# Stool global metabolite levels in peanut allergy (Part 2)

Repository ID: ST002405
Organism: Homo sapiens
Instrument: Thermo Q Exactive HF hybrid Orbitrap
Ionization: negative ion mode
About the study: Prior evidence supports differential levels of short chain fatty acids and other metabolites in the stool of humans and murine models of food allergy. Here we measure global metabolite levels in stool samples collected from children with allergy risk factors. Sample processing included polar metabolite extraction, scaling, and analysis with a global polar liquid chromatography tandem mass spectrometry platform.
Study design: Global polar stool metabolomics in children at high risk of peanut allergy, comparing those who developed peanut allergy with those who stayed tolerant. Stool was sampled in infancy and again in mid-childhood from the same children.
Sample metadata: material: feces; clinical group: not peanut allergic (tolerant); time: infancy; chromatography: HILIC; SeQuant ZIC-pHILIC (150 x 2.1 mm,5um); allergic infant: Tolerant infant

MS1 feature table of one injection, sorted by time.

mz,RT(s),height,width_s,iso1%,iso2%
74.9608,613,5.0e4,14,-,-
92.9269,613,4.9e4,11,-,-
98.9833,613,4.6e4,12,-,-
275.0358,613,3.7e4,12,-,-
94.0286,613,3.7e4,4,-,-
134.8654,613,3.6e4,16,-,-
117.0549,613,3.5e4,46,-,-
266.0162,614,1.7e5,10,-,-
233.0217,614,1.3e5,10,-,-
235.0456,614,7.8e4,17,-,-
168.8357,614,7.8e4,18,-,-
185.0217,614,7.1e4,13,-,-
259.0935,614,4.3e4,11,-,-
227.0326,614,4.1e4,14,-,-
309.0382,614,3.7e4,13,-,-
230.0666,615,1.7e5,14,11,-
231.0983,615,1.4e5,15,9,-
244.1664,615,1.3e5,17,-,-
170.8326,615,1.2e5,18,-,-
216.0509,615,1.0e5,22,-,-
279.0721,615,9.2e4,42,-,-
359.0751,615,7.0e4,18,-,-
131.0342,615,6.8e4,18,-,-
237.0530,615,5.1e4,7,-,-
98.9839,615,4.9e4,9,-,-
94.9240,615,4.8e4,9,-,-
94.0287,615,4.5e4,14,-,-
131.0706,615,4.5e4,24,-,-
128.0346,615,4.3e4,14,-,-
226.0354,615,3.9e4,11,-,-
142.9167,615,3.8e4,8,-,-
179.0997,615,3.4e4,10,-,-
377.0854,615,3.4e4,17,-,-
132.8671,616,1.9e5,13,-,-
201.1240,616,1.9e5,14,8,-
161.0563,616,1.6e5,20,-,-
134.8643,616,1.3e5,8,-,-
255.8219,616,1.1e5,5,-,-
257.8190,616,1.0e5,9,-,-
208.9342,616,8.7e4,15,-,-
329.0642,616,6.1e4,15,-,-
91.0384,616,4.1e4,10,-,-
165.0550,616,4.0e4,14,-,-
315.0488,617,1.5e5,14,10,29
251.0558,617,1.3e5,13,-,-
172.8298,617,5.3e4,20,-,-
131.0900,617,4.0e4,26,-,-
347.0749,617,3.9e4,17,-,-
93.0003,617,3.8e4,17,-,-
287.0541,617,3.5e4,24,-,-
157.0863,617,3.5e4,25,-,-
95.9792,619,7.0e4,10,-,-
117.0185,619,4.4e4,10,-,-
210.9307,619,4.1e4,15,-,-
145.0613,620,5.9e4,16,-,-
96.9855,620,5.0e4,5,-,-
89.0081,620,4.5e4,13,-,-
273.0614,620,3.5e4,26,-,-
219.0452,621,1.8e5,17,-,-
114.0552,621,7.3e4,12,-,-
127.0756,621,7.1e4,8,-,-
319.0799,621,4.4e4,16,-,-
232.0827,621,4.0e4,15,-,-
94.0289,621,3.4e4,12,-,-
103.0391,623,7.2e4,10,-,-
283.1035,623,6.2e4,16,-,-
143.0707,623,5.7e4,15,-,-
96.9762,623,4.2e4,9,-,-
169.0250,623,4.1e4,11,-,-
129.0550,623,3.4e4,22,-,-
513.1460,624,1.2e5,39,22,-
122.9668,624,3.6e4,20,-,-
148.0432,625,4.4e4,57,-,-
117.0185,625,3.5e4,8,-,-
330.0805,627,7.6e4,13,-,-
285.0843,627,6.1e4,13,-,-
174.0767,627,3.5e4,17,-,-
101.0598,628,9.5e4,18,-,-
244.0672,628,7.2e4,17,-,-
255.0545,630,1.9e5,13,-,-
175.0718,630,8.5e4,16,-,-
103.9979,630,5.0e4,48,-,-
175.0243,631,3.6e4,44,-,-
113.0236,632,4.9e4,23,-,-
94.9963,632,4.2e4,20,-,-
131.0706,632,3.9e4,42,-,-
96.9764,632,3.5e4,14,-,-
191.0669,633,1.3e5,18,7,-
229.0827,633,9.6e4,67,12,-
103.0391,633,7.7e4,25,-,-
95.9791,633,7.4e4,27,-,-
166.9568,633,5.3e4,22,-,-
364.0492,633,4.6e4,13,-,-
93.0004,633,4.2e4,30,-,-
249.0614,635,1.4e5,17,9,-
417.0960,635,1.3e5,22,-,-
207.0505,635,9.6e4,23,-,-
143.0707,635,8.7e4,30,-,-
74.9927,635,7.1e4,48,-,-
188.9389,635,4.4e4,23,-,-
94.9625,635,4.3e4,6,-,-
117.0185,635,4.3e4,6,-,-
181.0501,635,3.9e4,33,-,-
131.0901,635,3.5e4,9,-,-
132.8672,636,2.0e5,5,-,-
123.9013,636,1.2e5,32,-,-
180.0660,636,1.0e5,5,-,-
134.8643,636,9.6e4,5,-,-
114.0552,636,7.0e4,18,-,-
172.9574,636,4.7e4,29,-,-
835.1986,636,4.2e4,30,-,-
159.0657,637,1.1e5,20,-,-
122.9668,637,5.3e4,23,-,-
187.0608,638,1.5e5,14,-,-
101.0598,638,9.6e4,19,-,-
233.1028,638,4.7e4,17,-,-
103.0585,638,4.0e4,18,-,-
113.0236,640,1.2e5,6,-,-
203.1032,640,7.3e4,13,-,-
176.0559,640,6.0e4,23,-,-
277.7280,640,4.8e4,20,42,-
129.0549,640,3.6e4,28,-,-
189.0875,641,8.2e4,11,-,-
417.1249,641,5.4e4,12,-,-
89.0080,641,4.1e4,5,-,-
273.0382,642,9.2e4,21,-,-
166.0433,642,6.1e4,19,-,-
117.0185,642,5.3e4,15,-,-
258.0618,642,4.1e4,19,-,-
111.0191,644,1.1e5,51,-,-
145.0498,644,3.9e4,20,-,-
94.9966,644,3.6e4,13,-,-
160.0973,644,3.6e4,15,-,-
143.0343,645,1.2e5,11,-,-
230.0125,645,7.8e4,13,-,-
201.0402,645,5.8e4,18,-,-
253.0385,646,6.4e4,13,-,-
144.0660,646,6.2e4,23,-,-
123.0604,646,3.9e4,8,-,-
193.0349,648,1.8e5,14,5,-
337.0777,648,1.3e5,22,-,-
407.0959,648,3.6e4,17,-,-
87.0077,649,9.8e4,29,-,-
217.0295,649,6.9e4,18,-,-
205.0713,649,5.1e4,17,-,-
355.1244,649,4.2e4,13,-,-
369.0284,649,4.2e4,38,-,-
98.9659,649,3.6e4,18,-,-
189.0763,651,2.4e5,14,8,-
153.0186,651,2.2e5,7,-,-
284.1251,651,1.7e5,16,13,-
119.0533,651,1.1e5,5,-,-
147.0292,651,9.3e4,23,-,-
114.0551,651,6.4e4,10,-,-
283.1033,651,5.9e4,18,-,-
248.1137,651,5.8e4,24,-,-
149.0447,651,4.5e4,9,-,-
135.0444,651,4.5e4,7,-,-
90.0268,651,4.1e4,7,-,-
239.0766,651,4.0e4,28,-,-
245.0301,651,3.9e4,13,-,-
128.0346,651,3.8e4,18,-,-
117.0548,651,3.5e4,25,-,-
231.0983,652,2.0e5,18,12,-
356.1197,652,2.0e5,11,12,-
92.0206,652,5.0e4,25,-,-
93.0003,652,4.1e4,15,-,-
89.0382,652,4.0e4,16,-,-
118.0729,653,8.8e4,13,-,-
103.0390,653,6.6e4,19,-,-
129.0550,653,5.0e4,25,-,-
74.0236,653,4.9e4,14,-,-
218.0777,653,4.6e4,20,-,-
244.1663,653,3.6e4,16,-,-
162.0764,655,8.5e4,6,-,-
256.0753,655,5.3e4,18,-,-
229.0349,655,5.1e4,34,-,-
158.0429,655,4.0e4,15,-,-
392.1313,655,3.5e4,16,-,-
303.1247,656,1.1e5,14,-,-
91.0389,656,7.1e4,60,-,-
123.9012,656,5.3e4,17,-,-
202.0326,656,3.7e4,16,-,-
251.0771,658,1.1e5,53,-,-
232.0822,658,1.0e5,14,-,-
202.0715,658,8.0e4,20,-,-
343.1366,658,6.4e4,21,-,-
432.1724,658,4.7e4,14,-,-
278.0879,658,3.7e4,21,-,-
234.0977,658,3.6e4,20,-,-
334.1255,659,1.7e5,21,13,-
99.0442,659,9.7e4,14,-,-
176.0436,659,4.7e4,15,-,-
196.0277,660,5.3e4,26,-,-
178.0249,660,4.1e4,9,-,-
101.0598,661,9.3e4,17,-,-
135.0444,661,4.3e4,14,-,-
94.9632,661,4.3e4,20,-,-
468.1830,663,7.0e4,16,13,-
277.0562,663,6.8e4,19,-,-
